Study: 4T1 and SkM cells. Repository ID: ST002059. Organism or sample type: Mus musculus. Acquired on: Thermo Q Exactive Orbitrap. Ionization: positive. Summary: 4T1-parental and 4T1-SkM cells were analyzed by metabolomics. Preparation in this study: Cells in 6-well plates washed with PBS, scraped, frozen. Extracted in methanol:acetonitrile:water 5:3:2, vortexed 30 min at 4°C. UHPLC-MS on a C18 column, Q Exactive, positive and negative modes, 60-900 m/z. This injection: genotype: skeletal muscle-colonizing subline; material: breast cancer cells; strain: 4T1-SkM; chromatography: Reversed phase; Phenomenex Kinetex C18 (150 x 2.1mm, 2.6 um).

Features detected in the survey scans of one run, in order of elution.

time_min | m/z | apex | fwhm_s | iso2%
2.34 | 94.053 | 2.2e3 | 7 | -
2.35 | 302.269 | 3.1e4 | 3 | -
2.35 | 269.209 | 4.7e3 | 3 | -
2.36 | 258.243 | 4.5e4 | 3 | -
2.36 | 324.251 | 1.4e4 | 3 | -
2.36 | 283.263 | 9.3e3 | 3 | -
2.36 | 299.258 | 5.5e3 | 4 | -
2.36 | 332.331 | 2.7e3 | 21 | -
2.36 | 473.251 | 2.4e3 | 4 | -
2.36 | 178.035 | 2.4e3 | 6 | -
2.36 | 438.378 | 2.2e3 | 10 | -
2.36 | 239.118 | 1.8e3 | 4 | -
2.37 | 111.020 | 3.1e4 | 6 | -
2.37 | 217.105 | 2.7e4 | 17 | -
2.37 | 84.057 | 2.1e4 | 5 | -
2.37 | 112.896 | 1.1e4 | 2 | -
2.37 | 96.922 | 9.5e3 | 3 | -
2.37 | 125.084 | 8.7e3 | 3 | -
2.37 | 288.253 | 8.7e3 | 5 | -
2.37 | 103.955 | 7.2e3 | 5 | -
2.37 | 310.913 | 4.8e3 | 4 | -
2.37 | 134.096 | 4.0e3 | 6 | -
2.37 | 328.275 | 3.8e3 | 7 | -
2.37 | 240.232 | 3.6e3 | 8 | -
2.37 | 767.535 | 2.2e3 | 4 | -
2.37 | 330.228 | 2.0e3 | 12 | -
2.37 | 137.115 | 1.8e3 | 12 | -
2.37 | 190.902 | 1.7e3 | 8 | -
2.38 | 678.479 | 7.9e3 | 3 | -
2.38 | 722.505 | 6.2e3 | 2 | -
2.38 | 683.433 | 3.6e3 | 2 | -
2.38 | 443.334 | 2.1e3 | 7 | -
2.38 | 284.331 | 2.1e3 | 4 | -
2.38 | 160.133 | 1.7e3 | 8 | -
2.38 | 198.004 | 1.7e3 | 9 | -
2.38 | 144.102 | 1.6e3 | 9 | -
2.38 | 272.258 | 1.3e4 | 2 | -
2.38 | 634.453 | 8.0e3 | 3 | -
2.39 | 316.285 | 7.1e3 | 2 | -
2.39 | 639.407 | 3.2e3 | 2 | -
